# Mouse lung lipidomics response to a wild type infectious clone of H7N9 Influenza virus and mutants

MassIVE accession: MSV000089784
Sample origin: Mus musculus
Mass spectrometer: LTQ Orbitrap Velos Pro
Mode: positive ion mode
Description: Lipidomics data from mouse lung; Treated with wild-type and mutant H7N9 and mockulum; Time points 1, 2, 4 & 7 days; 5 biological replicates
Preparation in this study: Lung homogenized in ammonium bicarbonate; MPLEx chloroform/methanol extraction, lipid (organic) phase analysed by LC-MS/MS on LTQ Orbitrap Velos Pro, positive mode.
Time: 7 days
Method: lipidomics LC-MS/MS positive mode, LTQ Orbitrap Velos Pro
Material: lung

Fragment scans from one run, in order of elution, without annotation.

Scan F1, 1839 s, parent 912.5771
major, above 15% of base peak at m/z 385.214	510.206.
minor, below 15% at m/z 385.857	509.183	511.159	528.376	849.612	867.566.

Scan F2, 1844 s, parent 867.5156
major, above 15% of base peak at m/z 385.205	483.263	682.625	695.646	849.567.
minor, below 15% at m/z 293.241	311.211	387.361	441.467	509.302	594.631	621.564	769.691	775.580	780.548	782.594	793.526	807.469	808.689	831.738	835.771	850.610.

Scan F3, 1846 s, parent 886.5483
major, above 15% of base peak at m/z 341.313	385.267	509.326	510.371	625.625	626.587	701.621	799.611	805.660	823.500	841.687	842.729	868.030	868.754.
minor, below 15% at m/z 359.222	483.338	484.207	602.433	683.569	756.561	802.371	854.784.

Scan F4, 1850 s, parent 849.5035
major, above 15% of base peak at m/z 385.278	664.628	831.586.
minor, below 15% at m/z 293.344	342.330	383.275	387.342	465.389	565.162	576.663	603.542	621.657	663.477	695.672	733.532	748.667	762.678	775.565	789.465	805.463	821.449	832.967.

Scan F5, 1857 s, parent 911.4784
major, above 15% of base peak at m/z 509.253	510.249.
minor, below 15% at m/z 527.319	893.683.

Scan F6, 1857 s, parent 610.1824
major, above 15% of base peak at m/z 149.045	221.084	239.094	281.051	285.009	299.061	344.976	355.069	400.984	418.994.
minor, below 15% at m/z 147.065	167.055	184.074	225.042	266.998	268.977	326.965	339.036	359.025	415.038.

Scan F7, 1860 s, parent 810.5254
major, above 15% of base peak at m/z 625.565.
minor, below 15% at m/z 184.020	207.966	474.385	565.388	603.564	627.494	637.569	669.536	687.562	712.718	723.545	729.565	749.568	750.497	751.573	752.802	767.600	792.498	793.529.

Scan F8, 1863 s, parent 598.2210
major, above 15% of base peak at m/z 373.053	521.131.
minor, below 15% at m/z 357.104	371.050	372.054	505.140	519.512	520.444	535.128.

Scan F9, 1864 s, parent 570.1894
major, above 15% of base peak at m/z 373.176	521.124.
minor, below 15% at m/z 371.157	372.204	385.262	465.244	483.422	493.384	507.507	520.031	525.365	552.375	553.493.

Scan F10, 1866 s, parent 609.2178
major, above 15% of base peak at m/z 195.048	305.377	355.138	423.263	451.267	463.726	471.455	494.953	511.614	521.498	527.766	532.521	545.877	549.595	551.495	553.369	563.530	564.526	577.357	590.765	591.489	592.352.

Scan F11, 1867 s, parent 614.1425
major, above 15% of base peak at m/z 579.094	597.001.
minor, below 15% at m/z 356.107	357.110	358.038	359.119	415.332	431.170	505.146	515.354	516.631	533.460	550.770	551.476	556.445	557.406	563.112	569.537	577.737	595.514	597.676	605.359.

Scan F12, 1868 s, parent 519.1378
major, above 15% of base peak at m/z 149.045	281.051	299.062	344.976	359.029	415.037.
minor, below 15% at m/z 116.111	147.066	160.885	167.056	221.084	221.188	223.062	225.043	239.093	283.031	326.966	341.019	392.794	488.151.

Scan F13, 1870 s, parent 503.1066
major, above 15% of base peak at m/z 149.045	167.055	221.084	281.051	299.062	326.966	344.976	359.028	415.037.
minor, below 15% at m/z 147.066	225.043	239.095	341.018.

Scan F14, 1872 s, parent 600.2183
major, above 15% of base peak at m/z 373.110	375.089	523.127.
minor, below 15% at m/z 357.076	372.143	374.075	507.057	521.466	522.288.

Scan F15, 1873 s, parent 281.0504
major, above 15% of base peak at m/z 245.297	263.262.
minor, below 15% at m/z 97.122	105.052	135.120	165.203	173.170	206.121	207.063	209.109	220.965	222.237	223.138	225.274	235.227	236.256	239.240	240.301	253.176	262.318	264.057	265.162.

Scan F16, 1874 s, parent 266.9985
major, above 15% of base peak at m/z 266.999.
minor, below 15% at m/z 98.984	116.967	158.999	159.857	169.086	217.821	250.966.

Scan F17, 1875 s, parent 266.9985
major, above 15% of base peak at m/z 211.104	231.248	249.205.
minor, below 15% at m/z 123.062	127.096	137.087	139.085	151.115	153.069	155.100	167.074	169.091	177.086	185.079	193.052	203.160	209.237	221.167	223.175	226.006	234.251	250.120.

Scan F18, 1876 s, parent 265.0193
major, above 15% of base peak at m/z 247.167.
minor, below 15% at m/z 95.101	109.130	111.119	123.164	137.074	149.071	165.120	166.978	169.069	181.050	187.140	195.142	205.063	207.041	209.116	223.941	229.276	230.112	237.253	246.180	248.039.

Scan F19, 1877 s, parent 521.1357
major, above 15% of base peak at m/z 281.077	283.056	505.150.
minor, below 15% at m/z 282.039	502.425	503.461	504.371.

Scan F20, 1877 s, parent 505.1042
major, above 15% of base peak at m/z 149.045	151.042	167.055	281.051	283.048	299.062	301.059	346.974.
minor, below 15% at m/z 147.066	150.044	169.052	221.084	223.081	239.094	282.051	300.061	328.963	343.014	344.977	345.976	361.026	417.035.

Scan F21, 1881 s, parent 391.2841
major, above 15% of base peak at m/z 113.089	148.956	166.959	261.099	279.077.
minor, below 15% at m/z 71.099	233.014	289.095	373.165.

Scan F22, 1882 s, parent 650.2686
major, above 15% of base peak at m/z 355.215	371.091	465.438	519.060	539.287	565.136	573.530	587.434	589.802	592.491	605.553	631.563	632.487	633.182.
minor, below 15% at m/z 184.072	357.013	402.430	477.139	520.410	569.558	617.380	620.586.

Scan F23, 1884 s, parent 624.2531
major, above 15% of base peak at m/z 221.062	295.107	369.020	439.419	481.374	519.185	543.284	561.519	579.414	606.411	607.320.
minor, below 15% at m/z 431.142	443.103	459.145	517.347	526.706	533.374	536.089	537.380	539.423	566.552	605.621.

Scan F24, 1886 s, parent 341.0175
major, above 15% of base peak at m/z 253.221	281.198	285.218	295.216	296.233	299.229	305.304	322.276	323.188	324.831	325.977.
minor, below 15% at m/z 113.103	137.132	185.215	201.077	210.913	226.109	265.099	267.205	283.074	297.103	304.201.

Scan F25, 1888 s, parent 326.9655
major, above 15% of base peak at m/z 326.965.
minor, below 15% at m/z 98.984	174.992	311.940.

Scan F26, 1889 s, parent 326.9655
major, above 15% of base peak at m/z 250.982	309.330.
minor, below 15% at m/z 174.977	251.907	253.193	267.158	283.232	291.293	308.379.

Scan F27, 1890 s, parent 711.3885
major, above 15% of base peak at m/z 483.341	549.399	613.661	617.580	651.498	653.400	666.611	693.532.
minor, below 15% at m/z 239.303	347.269	425.435	441.324	467.419	504.564	526.414	609.406	612.685	623.328	648.676	665.541	667.367	677.737.

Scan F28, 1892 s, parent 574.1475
major, above 15% of base peak at m/z 375.220	389.281	451.459	511.414	514.386	525.290	528.919	529.528	555.675	556.523.

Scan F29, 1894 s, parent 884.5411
major, above 15% of base peak at m/z 699.688	797.647	866.742.
minor, below 15% at m/z 471.519	505.350	519.624	548.046	624.571	625.496	627.683	671.351	686.851	731.603	746.792	798.966	799.954	824.390	825.554	839.952	846.549	848.726	867.587.

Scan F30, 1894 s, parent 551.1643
major, above 15% of base peak at m/z 116.071	201.159	324.326	409.414.
minor, below 15% at m/z 95.086	109.101	110.096	130.086	149.045	159.114	184.073	197.129	199.143	221.085	222.085	225.043	239.094	285.229	300.063	338.342	405.388	407.399.

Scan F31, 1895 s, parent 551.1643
major, above 15% of base peak at m/z 409.424	533.398.
minor, below 15% at m/z 197.104	201.135	221.118	222.079	268.192	324.367	370.152	405.369	407.435	421.312	444.252	463.140	476.506	491.384	493.262	532.458	534.243.

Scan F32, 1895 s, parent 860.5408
major, above 15% of base peak at m/z 120.966	184.073	207.998	675.532	773.501.
minor, below 15% at m/z 104.106	135.883	159.016	185.076	237.740	296.910	344.952	412.177	423.067	478.957	612.410	653.547	677.471	750.516	763.183.

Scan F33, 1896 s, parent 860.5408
major, above 15% of base peak at m/z 653.671	675.592	773.600	842.609.
minor, below 15% at m/z 184.103	207.917	353.292	509.228	657.632	659.692	673.558	693.340	719.719	720.573	729.799	755.612	762.618	774.558	800.667	801.518	824.638	843.673.

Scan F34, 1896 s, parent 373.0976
major, above 15% of base peak at m/z 105.033	268.996	285.009	287.007	357.067.
minor, below 15% at m/z 116.967	121.041	149.045	151.042	187.096	195.036	196.040	197.041	266.998	270.975	281.051	283.046	283.263	286.009	301.058	341.039	341.074.

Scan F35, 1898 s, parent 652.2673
major, above 15% of base peak at m/z 341.334	467.457	589.634	607.474	634.430	635.467.
minor, below 15% at m/z 342.316	368.008	468.245	511.950	520.387	521.206	547.687	553.208	568.047	576.599	582.462	588.878	596.206	608.214	609.301	617.631.

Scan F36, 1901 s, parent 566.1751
major, above 15% of base peak at m/z 184.012	520.585	521.250	548.363.
minor, below 15% at m/z 183.093	223.044	281.074	297.128	299.039	301.250	363.383	371.098	372.085	436.366	451.548	503.298	505.494	508.290	522.365	530.470	549.467	550.240.

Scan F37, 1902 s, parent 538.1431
major, above 15% of base peak at m/z 104.107	149.045	184.073	281.051	283.048	299.061	301.059	417.034.
minor, below 15% at m/z 150.044	151.041	167.055	167.980	221.084	223.064	282.051	300.062	328.969	344.976	346.974	361.025	415.036	477.270.

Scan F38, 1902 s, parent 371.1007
major, above 15% of base peak at m/z 116.968	195.036	285.009	355.070.
minor, below 15% at m/z 118.984	159.015	192.897	266.999	268.950	310.997	329.007	353.043.

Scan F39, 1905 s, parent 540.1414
major, above 15% of base peak at m/z 477.431	479.399	495.441	507.172	521.608	522.560	523.209.
minor, below 15% at m/z 185.143	255.049	257.194	282.100	283.154	284.117	285.130	459.494	476.673	480.430	482.532	496.351	505.479	506.125	523.897.

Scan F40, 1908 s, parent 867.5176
major, above 15% of base peak at m/z 385.286	481.313	482.307	483.257	505.334	506.216	507.269	682.754	695.673	849.642.
minor, below 15% at m/z 311.311	383.427	386.019	408.304	465.266	579.250	593.493	621.570	713.766	769.546	775.554	782.731.

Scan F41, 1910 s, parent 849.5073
major, above 15% of base peak at m/z 385.237	775.539	831.562.
minor, below 15% at m/z 269.182	293.133	311.221	367.315	383.319	386.320	387.278	465.321	521.303	575.458	603.570	621.543	664.555	693.416	695.538	757.654	762.610	793.560	832.689.

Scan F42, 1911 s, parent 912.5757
major, above 15% of base peak at m/z 385.264	386.281	868.650.
minor, below 15% at m/z 509.213	510.211	511.234	528.369	529.276	696.632	832.563	850.667	895.611.

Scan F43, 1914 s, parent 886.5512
major, above 15% of base peak at m/z 485.218	509.253	626.656.
minor, below 15% at m/z 486.131	503.299	510.127	527.250	625.529	683.538	701.707	799.628	868.745	869.573.

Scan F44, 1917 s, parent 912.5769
major, above 15% of base peak at m/z 385.257	509.255.
minor, below 15% at m/z 386.119	510.226	528.272	695.596	831.578	849.483	867.575	894.591.

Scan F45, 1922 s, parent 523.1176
major, above 15% of base peak at m/z 223.007	225.024	280.988	281.976	283.022	297.047	298.079	299.040	301.025	459.289	460.441	465.137	477.482	504.454	505.291.
minor, below 15% at m/z 207.010	224.042	300.147	446.323	463.436	478.471	506.226.

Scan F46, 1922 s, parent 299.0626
major, above 15% of base peak at m/z 90.932	106.010	109.102	111.045	128.003	185.128	189.995	199.073	203.801	212.232	281.188.

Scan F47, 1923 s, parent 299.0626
major, above 15% of base peak at m/z 199.042	239.082	257.191	281.192	282.159	283.055.
minor, below 15% at m/z 171.191	179.185	185.194	186.968	189.179	191.920	211.208	225.162	242.082	254.243	258.010	263.225	271.321	279.850	283.880	290.162.

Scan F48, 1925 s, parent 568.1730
major, above 15% of base peak at m/z 371.098	505.371	519.228	522.321	523.284	549.609	550.513.
minor, below 15% at m/z 204.055	212.215	223.033	224.139	283.086	299.274	300.072	301.109	393.335	425.341	463.332	487.518	494.568	525.113	539.199.

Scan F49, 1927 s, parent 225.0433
major, above 15% of base peak at m/z 207.120	208.968.
minor, below 15% at m/z 151.155	155.114	165.115	169.130	179.125	182.927	189.146	197.160	208.091	211.024.

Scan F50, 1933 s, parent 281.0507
major, above 15% of base peak at m/z 221.031	235.291	239.006	263.233	264.317.
minor, below 15% at m/z 107.004	109.085	123.059	127.064	149.090	151.190	168.102	169.092	175.133	205.854	207.078	210.182	223.137	225.191	236.955	245.128	246.241.

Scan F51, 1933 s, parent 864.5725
major, above 15% of base peak at m/z 96.054	337.273	385.273	461.204	462.207	479.214	480.216	509.203	510.206	527.213	528.217.
minor, below 15% at m/z 91.054	93.070	95.085	109.101	124.937	176.992	184.073	198.973	207.997	536.257	790.432.

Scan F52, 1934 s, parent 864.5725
major, above 15% of base peak at m/z 337.223	385.242.
minor, below 15% at m/z 337.901	386.178	461.202	462.278	480.401	509.266	510.218	528.307	647.526	679.635	783.639	801.550	819.534	846.692.

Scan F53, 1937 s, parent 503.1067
major, above 15% of base peak at m/z 149.045	167.055	221.084	281.051	299.062	344.976.
minor, below 15% at m/z 147.065	225.042	236.092	239.094	265.019	283.029	324.987	326.965	341.018	348.360	359.028	367.194	399.004	415.035.

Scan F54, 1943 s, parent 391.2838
major, above 15% of base peak at m/z 113.054	148.956	166.976	261.151	279.097.
minor, below 15% at m/z 279.828	289.003	373.369.

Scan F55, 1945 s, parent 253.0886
major, above 15% of base peak at m/z 193.076	194.994	211.016	217.105	235.119.
minor, below 15% at m/z 100.062	111.137	137.084	157.098	165.010	169.001	171.084	175.110	179.150	197.108	199.097	207.228	210.183	211.857	225.189	235.797.

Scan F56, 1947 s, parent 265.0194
major, above 15% of base peak at m/z 149.092	229.221	247.173.
minor, below 15% at m/z 109.127	123.115	125.126	127.005	137.049	151.116	163.168	177.195	183.071	190.960	201.161	205.120	206.882	209.124	219.268	221.173	223.132	236.959	248.156.

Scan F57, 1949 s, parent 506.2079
major, above 15% of base peak at m/z 155.157	282.064	283.078	284.086	371.083	407.380	408.286	443.380	461.341	487.390	488.436	489.498	490.173.
minor, below 15% at m/z 141.163	281.057	342.363	386.303	417.265	418.081	425.303	447.536	448.424.

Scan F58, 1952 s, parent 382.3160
major, above 15% of base peak at m/z 103.031	175.055	337.222	364.273.
minor, below 15% at m/z 118.889	318.155	322.255	340.685	346.399	365.311.

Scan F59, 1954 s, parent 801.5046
major, above 15% of base peak at m/z 337.282	385.257	783.623.
minor, below 15% at m/z 184.017	219.137	293.133	311.212	361.287	465.352	473.297	537.451	573.638	616.637	647.492	660.583	671.392	709.596	727.612	741.498	742.661	743.466	784.622.

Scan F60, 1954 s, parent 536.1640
major, above 15% of base peak at m/z 149.045	281.051	299.062	415.037.
minor, below 15% at m/z 147.066	167.055	221.084	223.063	239.094	297.082	326.966	341.018	344.976	359.028	503.106.

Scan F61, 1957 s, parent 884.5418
major, above 15% of base peak at m/z 699.651	797.574	866.640	884.538.
minor, below 15% at m/z 278.934	500.335	617.437	711.717	714.604	784.577	786.554	798.715	804.366	809.020	810.689	812.113	821.721	824.610	826.594	841.597	848.679	867.930.

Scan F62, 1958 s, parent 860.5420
major, above 15% of base peak at m/z 675.596	773.634	842.624.
minor, below 15% at m/z 184.003	208.045	548.295	653.671	657.648	664.486	674.736	676.674	693.658	715.837	732.730	765.625	774.384	784.887	801.617	802.545	824.890	828.691	843.643.

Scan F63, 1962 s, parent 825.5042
major, above 15% of base peak at m/z 361.254	385.298	597.530	733.437	751.702	807.465.
minor, below 15% at m/z 184.096	269.165	311.283	359.289	521.406	630.903	640.592	641.687	671.543	684.722	715.406	727.622	752.565	765.643	766.703	808.550.
